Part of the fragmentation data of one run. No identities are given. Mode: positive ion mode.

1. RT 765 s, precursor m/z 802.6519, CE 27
661.6002 2
622.6096 3
186.0766 2
185.0756 14
184.0722 100
124.9991 2
86.0960 3

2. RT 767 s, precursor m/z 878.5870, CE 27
810.5928 100
751.5198 75
627.5281 94
615.4920 3
605.5460 26
587.4639 2
563.4628 2
549.4844 4
547.4697 4
467.2488 3
313.2712 2
285.2401 2
279.2291 3
277.2143 2
265.2502 2
146.9808 52
123.1157 2
109.1002 2
95.0850 3
90.0643 3
86.0960 13
81.0691 2

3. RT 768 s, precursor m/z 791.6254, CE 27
791.6212 3
187.0799 3
186.0764 22
185.0757 32
184.0722 100
124.9991 2
87.0993 1
86.0960 3

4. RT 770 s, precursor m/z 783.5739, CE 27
724.5507 14
724.4932 1
723.5460 2
600.5583 16
600.5020 6
599.5551 4
599.4982 1
598.5496 2
578.5184 2
335.2561 1
185.0756 12
184.0721 100
146.9809 7
124.9991 2
86.0960 6

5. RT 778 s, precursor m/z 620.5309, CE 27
620.5265 100
602.5818 4
590.5834 1
384.3808 1
264.2667 2
262.2510 2
254.2461 3
236.2357 22
235.2234 1
234.2202 2
224.2357 5
121.1006 1
95.0850 1

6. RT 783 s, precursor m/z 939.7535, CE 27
939.7477 100
803.5646 1
659.5096 4
658.5059 3
657.4949 5
656.4901 4
655.4861 1
641.5029 1
603.5253 1
339.2402 1
338.2358 3
337.2326 4
335.2169 1

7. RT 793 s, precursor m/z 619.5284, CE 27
619.5228 100
601.5716 1
363.2849 1
341.3021 1
335.2534 1
235.2234 1
234.2196 1

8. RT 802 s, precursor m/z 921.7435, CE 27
921.7369 100
641.5016 7
640.4940 5
639.4863 5
638.4789 3
637.4773 1
625.5025 1
623.4937 1
621.4813 1
616.4962 1
602.5194 1
592.5331 1
591.5291 1
406.7357 1
406.7096 1
406.6795 1
320.2251 2
319.2221 2
226.9499 1
109.1003 1
95.0846 1
81.0693 1

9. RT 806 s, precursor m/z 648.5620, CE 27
592.3959 34
442.2921 100
441.2887 49
386.2302 11
385.2266 8
348.1778 21
347.1746 25
291.1125 9
147.1159 9

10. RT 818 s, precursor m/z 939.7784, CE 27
884.6922 6
827.5690 6
823.6370 7
659.5176 7
657.5013 100
655.4850 43
641.5075 13
407.3604 8
407.3293 6
407.2964 7
337.2329 57
335.2170 36
109.1005 6

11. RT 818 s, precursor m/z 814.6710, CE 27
197.0795 27
184.0721 100
149.1315 1
124.9991 2
121.1004 1
109.1006 2
95.0851 2
86.0960 3
81.0695 2

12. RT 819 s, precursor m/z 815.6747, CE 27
198.0829 6
197.0795 27
185.0756 12
184.0721 100
149.1316 1
135.1161 1
124.9992 2
121.1004 2
109.1006 2
95.0851 2
86.0960 3
81.0695 2

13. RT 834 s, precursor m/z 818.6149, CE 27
818.6079 100
186.0764 8
185.0757 23
184.0721 99
124.9990 2
90.9588 1
90.9552 4
86.0959 2

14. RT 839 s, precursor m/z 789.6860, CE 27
185.0757 7
184.0722 100
124.9992 2
86.0960 3

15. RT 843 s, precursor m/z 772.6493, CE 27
413.3054 7
215.0356 1
184.0721 24
161.0256 5
143.0152 100
115.0205 27
89.0050 7

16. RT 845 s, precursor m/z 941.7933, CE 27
873.6883 100
708.8577 4
644.5275 6
630.5473 5
629.5503 4
628.5349 4
621.4817 7
600.5049 6
593.4508 11
571.4699 6
549.4012 4
403.1127 4
335.2156 4
262.1179 5
148.8638 5
148.8559 4
148.8452 13
148.8360 7
148.8261 4
139.0757 4
95.0848 8
81.0692 5

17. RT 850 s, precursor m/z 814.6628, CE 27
517.4235 1
199.0844 2
198.0829 13
197.0796 28
184.0721 100
175.1472 1
163.1469 2
161.1312 2
150.1349 2
149.1315 4
135.1159 3
124.9990 2
123.1161 3
121.1007 4
119.0847 2
110.1038 2
109.1006 5
107.0849 3
95.0850 5
93.0693 2
86.0959 2
81.0695 5

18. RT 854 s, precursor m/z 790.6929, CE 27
601.5174 3
577.5157 6
575.4995 4
573.4839 4
547.4687 13
545.4532 9
533.4528 2
519.4377 7
517.4216 5
495.4380 2
493.4217 17
491.4070 5
186.0762 2
185.0757 8
184.0721 100
135.1160 2
123.1160 2
121.1004 3
109.1005 2
95.0851 3
86.0961 3
81.0695 3

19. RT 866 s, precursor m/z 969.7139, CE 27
901.7199 100
621.4816 22
599.4988 8
303.2279 1
129.1012 1

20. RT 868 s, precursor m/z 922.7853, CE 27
627.5301 34
625.5144 100
623.5472 21
622.5427 24
621.5306 50
620.5270 45
607.5557 50
606.5485 31
605.5459 41
603.5286 24
601.5148 26
599.5001 55
597.4841 34
263.2348 18
149.1315 18
135.1159 19
123.1161 20
121.1005 26
109.1006 30
107.0847 16
95.0850 44
81.0695 30

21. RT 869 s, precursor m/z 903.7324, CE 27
903.7262 100
623.4878 15
622.4846 12
621.4805 3
601.5060 5
600.5034 5
599.4999 1
264.2381 1
263.2358 1
123.1159 1
109.1003 1
95.0847 1
81.0692 1

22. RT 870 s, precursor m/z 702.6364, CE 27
685.6010 1
415.3063 6
414.3092 6
413.3058 2
163.0217 5
162.0294 2
161.0257 8
145.0111 53
144.0188 30
143.0154 100
117.0164 16
116.0240 8
115.0206 32
91.0010 8
90.0085 3
89.0052 16

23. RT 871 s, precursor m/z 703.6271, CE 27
416.3054 6
415.3080 5
414.3091 3
184.0723 1
181.0319 1
164.0251 1
163.0302 1
163.0216 9
162.0294 2
161.0257 5
146.0143 15
145.0111 100
144.0189 28
143.0153 64
118.0197 4
117.0164 30
116.0240 7
115.0206 22
92.0043 1
91.0009 15
90.0085 3
89.0051 12

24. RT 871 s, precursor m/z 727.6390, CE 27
562.9409 75
406.7940 92
406.7311 81
406.6936 100
277.1310 78
266.2538 82
233.9669 86
134.8754 82
120.8701 78
96.0338 78
77.9406 70

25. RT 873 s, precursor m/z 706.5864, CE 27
706.5816 100
407.8264 1
407.7985 1
292.2988 1

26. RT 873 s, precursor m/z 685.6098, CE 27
659.5086 1
407.1725 1
407.1260 1
163.0216 4
161.0257 7
145.0111 56
144.0188 31
143.0153 100
117.0164 19
116.0239 10
115.0206 38
107.8607 1
91.0010 12
90.0083 3
89.0051 22

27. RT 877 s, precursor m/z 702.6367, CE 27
685.6009 1
415.3066 5
414.3092 6
413.3042 2
163.0216 4
162.0295 2
161.0257 8
145.0111 54
144.0188 30
143.0153 100
117.0164 15
116.0240 8
115.0206 34
91.0010 9
90.0083 2
89.0051 18

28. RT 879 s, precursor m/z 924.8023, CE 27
629.5464 9
627.5305 100
625.5157 4
601.5150 4
599.4994 56
597.4841 10
337.2711 4
291.2664 5
263.2350 10
175.1469 4
163.1472 4
161.1315 3
149.1316 5
135.1161 6
123.1161 7
121.1005 8
109.1006 9
107.0849 4
97.1006 4
95.0850 15
93.0694 4
81.0695 14

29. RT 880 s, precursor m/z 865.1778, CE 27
743.8962 3
605.5264 3
603.5229 2
591.4932 8
579.5271 3
578.5178 16
577.5154 100
567.5110 4
566.5095 7
565.5035 6
564.4980 7
563.4937 6
551.5012 9
407.1674 2
265.2512 4
239.2360 3
136.8213 3
123.1161 4
109.1002 6
97.1002 3
95.0848 7
81.0693 3

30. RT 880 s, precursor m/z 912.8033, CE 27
692.8701 11
615.5385 88
615.4855 21
599.4991 100
407.0471 12
407.0230 13
406.9951 15
406.9647 15
337.2735 13
263.2354 15
261.2198 13
163.1473 12
161.8387 11
149.1314 12
123.1159 19
119.1120 11
112.9416 9
109.1004 19
95.0848 11
81.9025 9
81.0694 21

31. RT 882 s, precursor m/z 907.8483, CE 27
695.0530 41
620.5281 100
608.5315 56
602.5178 46
594.5505 64
592.5360 100
591.5330 90
570.4293 41
539.6056 42
406.8458 63
406.8156 41
406.7765 42
304.7846 33
294.6856 46
123.1157 43
95.0850 47
81.0695 41

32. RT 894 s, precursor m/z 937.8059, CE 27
917.4722 2
879.7390 3
850.1398 3
752.8388 2
679.5555 2
551.0791 2
435.3595 3
260.2463 2
227.0238 2
189.8835 2
167.1685 2
161.9852 3
148.8953 3
148.8645 3
148.8535 4
148.8421 7
148.8305 3
148.8184 2
85.0195 2
81.0523 10
80.0491 100
76.0216 2

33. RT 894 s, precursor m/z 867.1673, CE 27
741.6236 56
566.5085 65
565.5056 100
551.4977 67
447.4677 51
354.7404 57
109.1003 57
75.9614 46

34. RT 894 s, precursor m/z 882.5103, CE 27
625.5056 100
624.5012 90
602.5118 70
601.5054 60
600.4968 83
599.4915 93
540.8776 59
406.7234 85
406.6938 93
406.6638 81
109.1003 68

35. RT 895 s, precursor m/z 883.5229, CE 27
601.5153 96
599.4985 100
465.3968 37
339.2876 52
146.0507 38
141.9415 36
109.1005 48

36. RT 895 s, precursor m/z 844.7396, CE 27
599.5000 13
599.0618 2
575.5026 4
571.4692 3
547.4692 31
461.3368 1
263.2369 3
255.7973 1
208.2372 1
184.0722 100
148.8721 1
148.8621 2
148.8503 3
148.8403 4
148.8289 1
148.8189 1
121.1202 1
97.1006 1
95.0850 2
86.0959 3
84.0868 1
81.0694 3

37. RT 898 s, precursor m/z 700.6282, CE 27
413.3058 8
161.0258 8
143.0153 100
115.0206 28
89.0051 14

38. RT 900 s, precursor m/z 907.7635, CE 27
907.7576 100
861.9485 1
773.7376 1
627.5199 5
626.5178 4
625.5040 8
624.5015 6
623.4933 2
622.4860 1
605.5373 4
604.5339 2
603.5222 4
602.5192 2
601.5103 1
148.8573 1
148.8466 2
148.8351 1
148.8247 1
100.8644 1
100.8603 3
95.8630 1
95.0847 1

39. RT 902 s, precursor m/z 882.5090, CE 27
808.8507 21
626.5157 50
625.5073 46
602.5131 33
601.5102 20
600.4998 100
599.4963 83
578.5183 49
577.5117 26
556.0196 20
341.7099 19
320.1740 18
280.7981 17
260.9583 18
184.0721 18
148.8717 18
148.8615 24
148.8493 31
148.8407 50
148.8268 23
148.8166 19
98.0819 29

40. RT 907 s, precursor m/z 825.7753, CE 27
580.5341 5
579.5292 2
566.5193 1
552.5034 100
551.5001 48
538.4879 1
524.4725 5
523.4686 3
240.2389 3
239.2354 7
137.1316 1
123.1162 3
109.1007 4
97.1007 2
95.0851 6
85.1008 2
83.0852 3
81.0695 3

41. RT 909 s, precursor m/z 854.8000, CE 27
598.4851 8
597.4821 5
581.5283 69
580.5251 100
579.5219 71
578.5198 22
555.5124 24
554.5096 38
553.5068 34
552.5034 17
266.2538 4
240.2383 5
239.2352 4
148.8452 6
137.1313 3
110.1037 4
109.1003 5
97.1004 3
96.0881 4
95.0851 10
83.0849 3
81.0692 4

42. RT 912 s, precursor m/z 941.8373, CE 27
897.8045 32
881.7500 33
644.5652 100
643.5578 33
599.5013 32
280.8085 29
189.1988 32
148.8754 28
148.8656 46
148.8546 31
148.8420 85
148.8323 37
148.8205 33
127.9718 28
80.0489 58

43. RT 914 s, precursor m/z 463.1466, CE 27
446.1191 2
430.0868 25
429.0858 1
407.9049 1
360.0265 100
359.0263 34
343.9957 3
342.9941 1
342.0160 18
341.0155 6
325.9854 2
226.0415 2
225.0417 3
223.0625 1
168.0542 3
167.0545 9
150.0434 2
149.0439 11
92.0601 2
92.0568 1
91.0570 12

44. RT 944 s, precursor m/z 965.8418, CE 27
965.8357 100
907.7653 2
897.7809 4
685.5973 3
684.5970 2
683.5833 4
682.5778 2
663.6150 2
662.6097 2
661.6024 2
625.5046 5
624.5011 4
602.5210 2
376.4274 1
303.9428 1
302.3545 1
295.6941 1
148.8603 2
148.8513 3
148.8422 2
148.8406 2
148.8309 2

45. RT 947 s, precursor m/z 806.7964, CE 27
806.7911 100
578.5831 2
568.5643 1
550.5524 18
522.5210 11
311.2924 15
283.2612 27
255.2302 2

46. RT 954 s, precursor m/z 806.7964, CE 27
806.7910 100
623.4944 1
578.5818 1
568.5615 1
550.5522 18
522.5209 11
311.3128 1
311.2923 15
283.2611 26
255.2302 2
146.9810 1

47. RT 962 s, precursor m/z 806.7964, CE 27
806.7911 100
717.5920 1
623.4956 2
582.5595 1
578.5844 1
568.5616 1
550.5522 18
522.5211 10
494.4088 1
407.0040 1
406.9469 1
365.3683 1
311.2925 13
283.2612 26
255.2301 2
161.9888 1
146.9806 1
115.0590 1
107.9768 1

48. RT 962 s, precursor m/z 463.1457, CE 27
446.1182 2
430.0866 25
360.0265 100
359.0262 35
343.9952 3
342.0161 16
341.0161 6
325.9837 1
226.0417 2
225.0413 4
224.0629 1
223.0621 1
168.0529 2
167.0545 10
150.0434 2
149.0440 9
92.0597 1
92.0562 2
91.0569 10

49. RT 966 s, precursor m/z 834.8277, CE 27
834.8226 100
596.5934 1
578.5838 14
568.5611 1
550.5526 15
311.2925 22
283.2614 20

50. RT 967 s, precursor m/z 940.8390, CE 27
940.8323 100
684.5942 4
683.5906 2
662.6119 3
661.6097 1
658.5790 5
657.5746 2
656.5656 2
636.5971 2
635.5922 1
634.5818 1
628.5325 1
627.5287 1
606.5486 1
600.5010 5
599.4962 3
578.5184 2
577.5142 1
109.1003 1
95.0849 1

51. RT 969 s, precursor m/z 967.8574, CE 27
967.8514 100
792.3620 1
711.6136 2
710.6097 2
709.5934 1
689.6279 1
688.6360 1
687.6147 2
686.6084 2
685.6016 2
684.5952 2
665.6356 1
664.6235 1
663.6229 1
627.5174 1
626.5176 1
599.4897 2
598.4839 3
597.4793 1
584.2165 1
576.5038 2
184.0715 1

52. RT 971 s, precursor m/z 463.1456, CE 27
446.1176 2
430.0865 27
360.0264 100
359.0260 36
343.9948 4
342.9946 1
342.0158 18
341.0158 6
325.9850 2
226.0408 1
225.0413 3
223.0621 2
168.0533 3
167.0545 8
150.0433 2
149.0440 10
92.0601 1
92.0563 2
91.0570 12

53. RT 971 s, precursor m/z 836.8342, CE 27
836.8288 100
828.7885 1
580.5911 7
579.5874 5
578.5836 2
577.5164 3
566.8818 1
563.4990 4
552.5580 7
551.5567 5
550.5510 2
549.4818 1
537.4841 3
313.2987 2
312.2955 10
311.2931 7
285.2676 3
284.2646 9
283.2608 7
150.0593 1
92.9831 2
92.9796 3

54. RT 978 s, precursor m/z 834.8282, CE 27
834.8221 100
799.5692 1
795.7180 1
596.5951 1
578.5832 14
569.7077 1
568.5626 1
561.4850 1
550.5524 15
537.4853 1
406.4900 1
311.3132 1
311.2923 21
298.1508 1
283.2612 18
106.9766 1
97.1006 1
89.0592 1
81.0694 1

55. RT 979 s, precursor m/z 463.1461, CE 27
446.1176 3
430.0864 27
429.0845 1
360.0263 100
359.0259 32
343.9953 3
342.9945 1
342.0158 18
341.0159 6
325.9844 2
226.0412 2
225.0413 3
224.0616 1
223.0621 2
168.0541 2
167.0544 9
150.0425 2
149.0440 9
92.0563 1
91.0569 10

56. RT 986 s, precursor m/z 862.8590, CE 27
862.8528 100
606.6144 6
596.5924 1
578.5833 22
563.4999 1
552.5685 1
311.2922 34
283.2612 9
95.8749 1
95.8710 3

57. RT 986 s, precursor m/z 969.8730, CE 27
969.8666 100
713.6312 3
712.6251 2
691.6453 2
687.6140 2
686.6094 2
685.5993 1
665.6315 2
664.6254 2
601.5039 3
600.5005 4
579.5255 1
446.2151 1
410.0700 1
397.7518 1
342.6585 1
342.1481 1
281.7029 1
241.9173 1
221.9636 1
184.0717 1
97.1001 1

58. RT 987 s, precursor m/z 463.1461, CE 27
446.1174 3
430.0865 24
360.0264 100
359.0259 35
343.9948 3
342.9943 1
342.0159 18
341.0156 7
325.9859 3
226.0417 2
225.0412 3
224.0626 1
223.0621 2
168.0532 3
167.0544 11
150.0427 3
149.0440 10
91.0569 12

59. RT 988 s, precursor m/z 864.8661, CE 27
864.8596 100
772.8535 1
644.7915 1
608.6212 3
607.6169 2
591.5308 3
580.5896 10
579.5860 9
578.5853 2
577.5151 2
565.5137 2
407.2395 1
407.2031 1
313.2985 4
312.2957 14
311.2921 12
304.2256 1
284.2641 3
283.2614 4
213.0035 1
110.0061 1
96.0939 3

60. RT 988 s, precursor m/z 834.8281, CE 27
834.8224 100
796.2365 2
757.7323 2
578.5826 14
550.5516 18
408.8810 2
408.8459 1
408.7866 2
311.2923 24
283.2610 22
226.9500 1
119.9030 1
103.1203 2
79.0049 1

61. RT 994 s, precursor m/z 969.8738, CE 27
969.8683 100
935.3322 2
933.6588 2
748.1333 2
713.6282 4
712.6222 4
687.6136 2
601.5076 2
600.5035 3
560.6894 2
512.3876 2
407.0517 3
406.9903 3
368.1884 2
332.2770 2
184.0723 3
148.0082 2
141.0259 2
130.9002 2
97.1007 2
80.9187 2

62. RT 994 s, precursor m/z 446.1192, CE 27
360.0261 100
359.0256 31
343.9953 11
342.9958 3
342.0158 21
341.0162 4
325.9841 9
324.9844 3
226.0409 3
225.0410 6
168.0535 9
167.0543 18
150.0431 5
149.0438 19
96.0886 2
92.0602 3
92.0566 2
91.0569 29
90.9762 2
89.0590 6

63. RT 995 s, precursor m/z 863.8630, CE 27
863.8563 100
638.7361 1
607.6180 5
606.6130 1
597.5965 1
579.5868 14
578.5837 7
564.5018 1
406.3646 1
381.1604 1
312.2958 12
311.2923 20
284.2650 3
283.2610 4
270.3349 1
122.9371 1
118.9630 1
99.0963 1
95.9864 1
95.9826 4
88.0387 1

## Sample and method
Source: Helicoverpa armigera
Instrument: Thermo Fusion Tribrid Orbitrap
This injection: material: whole larvae; time: early response (0.5-6 h); method: positive mode; medium: artificial diet; treatment: artificial diet (control); chromatography: Reversed phase; ACQUITY UPLC HSS T3 (100 x 2.1mm,1.8um)
Title: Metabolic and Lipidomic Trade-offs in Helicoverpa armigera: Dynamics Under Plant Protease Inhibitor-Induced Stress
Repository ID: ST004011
